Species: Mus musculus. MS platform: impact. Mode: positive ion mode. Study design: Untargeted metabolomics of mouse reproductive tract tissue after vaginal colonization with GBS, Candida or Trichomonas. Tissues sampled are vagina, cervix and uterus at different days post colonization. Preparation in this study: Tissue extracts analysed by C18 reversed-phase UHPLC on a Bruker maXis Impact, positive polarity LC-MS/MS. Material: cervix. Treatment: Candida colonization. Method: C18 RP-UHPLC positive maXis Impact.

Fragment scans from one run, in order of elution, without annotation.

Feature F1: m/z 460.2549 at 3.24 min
#m/z (Th) | Relative
102.0908 | 107
123.1176 | 208
124.1194 | 62
129.1050 | 57
145.0477 | 69
146.1203 | 59
206.1057 | 94
207.1096 | 50
246.1336 | 1000
247.1358 | 130
260.1520 | 263
460.2537 | 290

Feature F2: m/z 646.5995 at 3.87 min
#m/z (Th) | Relative
120.0800 | 64
129.1034 | 64
333.0634 | 1000
334.0644 | 231
335.0622 | 100
337.1030 | 60
456.8145 | 68
644.0140 | 282
645.0127 | 57

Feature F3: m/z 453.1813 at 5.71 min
#m/z (Th) | Relative
119.0857 | 219
135.0797 | 73
143.0040 | 87
197.0309 | 67
206.0354 | 74
219.0454 | 106
240.0531 | 58
258.9856 | 56
289.0777 | 56
319.0895 | 198
386.1232 | 133
387.1186 | 47
453.1841 | 1000

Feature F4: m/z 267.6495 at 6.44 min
#m/z (Th) | Relative
86.0982 | 80
104.1068 | 721
112.9910 | 204
118.9215 | 110
125.0006 | 313
131.0015 | 304
133.0623 | 85
136.9301 | 302
139.0290 | 71
149.0116 | 240
150.0368 | 69
154.9431 | 542
162.9476 | 275
163.0166 | 68
167.0235 | 106
172.9543 | 573
180.9572 | 366
184.0740 | 1000
185.0776 | 71
190.9627 | 445
198.9673 | 400
210.9697 | 95
216.9786 | 386
228.9770 | 176
230.9327 | 94
258.0441 | 71

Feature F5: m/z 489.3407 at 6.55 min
#m/z (Th) | Relative
104.1076 | 29
314.2737 | 34
365.1396 | 31
368.8901 | 33
401.1653 | 66
419.1793 | 338
420.1832 | 57
428.8510 | 55
437.1899 | 204
439.1824 | 39
446.8503 | 46
489.3405 | 1000

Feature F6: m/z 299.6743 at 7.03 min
#m/z (Th) | Relative
86.0984 | 188
104.1068 | 408
112.9912 | 201
118.9205 | 98
125.0012 | 151
131.0023 | 309
136.9306 | 248
139.0323 | 179
149.0130 | 299
150.0417 | 48
154.9423 | 315
162.9453 | 73
163.0161 | 55
167.0254 | 57
167.0450 | 66
172.9520 | 182
180.9583 | 184
184.0738 | 1000
185.0770 | 50
190.9631 | 142
192.9590 | 81
198.9687 | 262
210.9688 | 100
216.9810 | 310
228.9772 | 244
230.9285 | 98
240.1039 | 127
246.9863 | 82
248.9382 | 56
258.0397 | 73
266.9524 | 89

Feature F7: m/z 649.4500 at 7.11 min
#m/z (Th) | Relative
184.0744 | 126
185.0799 | 13
587.2979 | 10
647.2062 | 12
649.4493 | 1000

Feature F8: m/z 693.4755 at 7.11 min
#m/z (Th) | Relative
184.0745 | 747
185.0779 | 45
626.7502 | 34
693.4744 | 1000

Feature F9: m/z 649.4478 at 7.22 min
#m/z (Th) | Relative
86.0975 | 16
184.0735 | 141
649.4501 | 1000

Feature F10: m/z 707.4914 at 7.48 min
#m/z (Th) | Relative
184.0462 | 28
184.0743 | 539
185.0776 | 27
311.2924 | 25
644.0164 | 27
707.4921 | 1000

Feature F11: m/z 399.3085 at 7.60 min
#m/z (Th) | Relative
175.0146 | 43
231.0790 | 23
264.2643 | 25
303.1841 | 21
399.3092 | 1000

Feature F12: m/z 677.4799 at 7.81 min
#m/z (Th) | Relative
184.0738 | 385
185.0753 | 22
675.4765 | 12
677.4818 | 1000

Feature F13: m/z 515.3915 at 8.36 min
#m/z (Th) | Relative
264.2754 | 16
337.2038 | 13
362.2587 | 30
363.1723 | 13
371.2656 | 47
380.2737 | 19
513.2784 | 20
515.3929 | 1000

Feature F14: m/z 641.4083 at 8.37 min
#m/z (Th) | Relative
301.2118 | 33
390.8517 | 21
639.3373 | 21
639.3928 | 216
641.4078 | 1000

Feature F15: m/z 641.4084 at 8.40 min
#m/z (Th) | Relative
301.2073 | 14
362.7647 | 14
371.2648 | 67
371.7673 | 42
380.2725 | 24
380.7792 | 16
638.4045 | 20
639.2930 | 14
639.3932 | 273
641.4085 | 1000

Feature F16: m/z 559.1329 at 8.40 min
#m/z (Th) | Relative
158.9648 | 40
240.9153 | 73
301.2130 | 1000
302.2169 | 113
519.2590 | 506
520.2662 | 167
557.3698 | 121
559.1286 | 241

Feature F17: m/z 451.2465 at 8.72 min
#m/z (Th) | Relative
198.9689 | 159
449.2919 | 54
451.2457 | 1000

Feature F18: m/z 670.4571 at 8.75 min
#m/z (Th) | Relative
490.8326 | 38
670.4546 | 1000

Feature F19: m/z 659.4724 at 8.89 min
#m/z (Th) | Relative
389.2508 | 44
657.4439 | 63
659.4694 | 1000

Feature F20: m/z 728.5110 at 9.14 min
#m/z (Th) | Relative
86.0977 | 93
146.9819 | 478
164.9926 | 36
184.0737 | 605
185.0749 | 34
339.2915 | 32
361.2729 | 62
362.2779 | 56
365.2631 | 40
413.2063 | 40
480.8253 | 32
523.4781 | 139
524.4760 | 63
542.4908 | 149
543.4916 | 69
544.5058 | 170
545.4616 | 198
545.5047 | 98
546.4600 | 80
585.5168 | 127
586.5403 | 70
589.5291 | 34
666.4837 | 177
667.4820 | 82
668.4997 | 235
669.4456 | 181
669.5011 | 113
670.4496 | 110
725.5054 | 111
725.5518 | 105
725.8352 | 155
726.1665 | 102
726.4949 | 64
726.5740 | 33
728.5031 | 1000

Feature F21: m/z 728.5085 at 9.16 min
#m/z (Th) | Relative
86.0971 | 83
109.1007 | 33
111.1179 | 41
146.9824 | 442
184.0738 | 833
185.0750 | 33
279.2678 | 49
337.2726 | 62
339.2926 | 45
361.2723 | 74
362.2762 | 75
523.4684 | 188
524.4700 | 70
542.4919 | 108
543.4911 | 75
544.5104 | 156
545.4567 | 193
546.4570 | 97
546.5179 | 32
585.5257 | 76
586.5246 | 37
666.4869 | 129
667.4878 | 101
668.4969 | 200
669.4443 | 238
670.4564 | 135
671.4590 | 33
725.4949 | 164
725.8322 | 144
726.1747 | 78
726.5175 | 92
728.5042 | 1000

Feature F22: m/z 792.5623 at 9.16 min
#m/z (Th) | Relative
86.0959 | 39
125.0010 | 28
146.9829 | 72
164.0073 | 25
184.0739 | 1000
185.0783 | 117
186.0774 | 21
339.2910 | 22
341.3027 | 69
603.5288 | 22
604.5472 | 28
605.5516 | 173
606.5552 | 95
609.4894 | 27
621.4816 | 36
651.4637 | 20
651.5363 | 309
652.5335 | 175
653.5443 | 68
666.4936 | 23
725.5690 | 45
728.5219 | 36
745.4799 | 42
782.5663 | 41
789.6195 | 20
790.5314 | 29

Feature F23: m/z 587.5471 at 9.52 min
#m/z (Th) | Relative
451.2431 | 22
587.5480 | 1000

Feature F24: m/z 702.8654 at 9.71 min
#m/z (Th) | Relative
158.9653 | 158
184.0748 | 1000
185.0772 | 73
226.9528 | 719
362.9271 | 95
430.9136 | 43

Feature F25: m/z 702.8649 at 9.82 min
#m/z (Th) | Relative
86.0948 | 55
158.9666 | 88
184.0741 | 659
226.9523 | 1000
362.9225 | 97
430.9211 | 73

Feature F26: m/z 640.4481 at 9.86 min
#m/z (Th) | Relative
90.9772 | 38
322.8713 | 40
390.8530 | 53
640.4493 | 1000

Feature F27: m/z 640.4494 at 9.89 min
#m/z (Th) | Relative
226.9511 | 46
390.8568 | 44
640.4500 | 1000

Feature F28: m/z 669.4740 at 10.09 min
#m/z (Th) | Relative
90.9785 | 55
158.9652 | 158
226.9518 | 407
265.9671 | 58
311.2944 | 41
352.8391 | 48
669.4702 | 1000

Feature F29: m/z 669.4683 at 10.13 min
#m/z (Th) | Relative
90.9790 | 86
129.9891 | 97
158.9641 | 342
226.9519 | 548
265.9624 | 114
352.8374 | 68
420.8279 | 54
669.4714 | 1000

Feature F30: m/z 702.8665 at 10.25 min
#m/z (Th) | Relative
90.9769 | 61
129.9889 | 53
158.9644 | 266
184.0742 | 76
226.9515 | 1000
227.9601 | 39
228.9566 | 34
265.9683 | 57
294.9360 | 44
362.9297 | 168
430.9106 | 72
699.4974 | 125
699.9927 | 33
700.5081 | 33

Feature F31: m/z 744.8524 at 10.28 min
#m/z (Th) | Relative
90.9767 | 65
158.9628 | 97
184.0749 | 76
226.9529 | 312
265.9615 | 357
266.9617 | 64
361.2725 | 62
603.5393 | 551
604.5449 | 210
605.5339 | 70
744.8447 | 1000

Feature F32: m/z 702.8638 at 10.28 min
#m/z (Th) | Relative
90.9784 | 48
158.9652 | 256
184.0724 | 50
226.9520 | 1000
227.9561 | 69
228.9580 | 33
265.9639 | 66
294.9389 | 65
362.9288 | 128
430.9187 | 65
698.9999 | 71
699.4913 | 196
699.9958 | 67
700.4868 | 27

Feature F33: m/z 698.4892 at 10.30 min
#m/z (Th) | Relative
90.9763 | 108
129.9885 | 68
158.9657 | 236
226.9522 | 938
265.9601 | 54
294.9358 | 94
311.2955 | 195
362.9290 | 115
696.6501 | 71
698.4889 | 1000

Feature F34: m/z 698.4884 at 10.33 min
#m/z (Th) | Relative
90.9783 | 83
129.9844 | 50
158.9642 | 259
226.9526 | 1000
294.9390 | 54
311.2954 | 263
312.2991 | 73
362.9251 | 100
430.9156 | 80
696.6560 | 70
696.7925 | 73
698.4901 | 714

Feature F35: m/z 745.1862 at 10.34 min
#m/z (Th) | Relative
109.1032 | 63
129.9859 | 49
158.9658 | 137
197.9749 | 69
200.9547 | 66
226.9535 | 214
265.9622 | 250
603.5363 | 380
604.5438 | 152
605.5475 | 77
745.1839 | 1000

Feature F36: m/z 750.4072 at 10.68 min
#m/z (Th) | Relative
226.9518 | 44
709.3810 | 1000
710.3850 | 457
711.3809 | 481
712.3818 | 157
713.3828 | 37

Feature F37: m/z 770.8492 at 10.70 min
#m/z (Th) | Relative
129.9873 | 31
158.9661 | 103
164.0072 | 27
226.9521 | 1000
227.9553 | 35
265.9636 | 60
294.9385 | 87
362.9276 | 212
430.9164 | 91

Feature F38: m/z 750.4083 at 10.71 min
#m/z (Th) | Relative
226.9530 | 20
709.3823 | 1000
710.3837 | 472
711.3798 | 494
712.3828 | 191
713.3844 | 35

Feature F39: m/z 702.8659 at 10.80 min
#m/z (Th) | Relative
90.9778 | 77
129.9876 | 32
158.9648 | 243
197.9748 | 22
226.9520 | 1000
227.9538 | 51
265.9639 | 51
294.9427 | 66
362.9275 | 188
430.9158 | 45
677.4526 | 21

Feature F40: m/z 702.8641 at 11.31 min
#m/z (Th) | Relative
90.9771 | 55
129.9874 | 21
158.9646 | 230
226.9517 | 1000
227.9552 | 51
265.9647 | 48
294.9386 | 67
362.9270 | 148
430.9155 | 37
551.3334 | 25
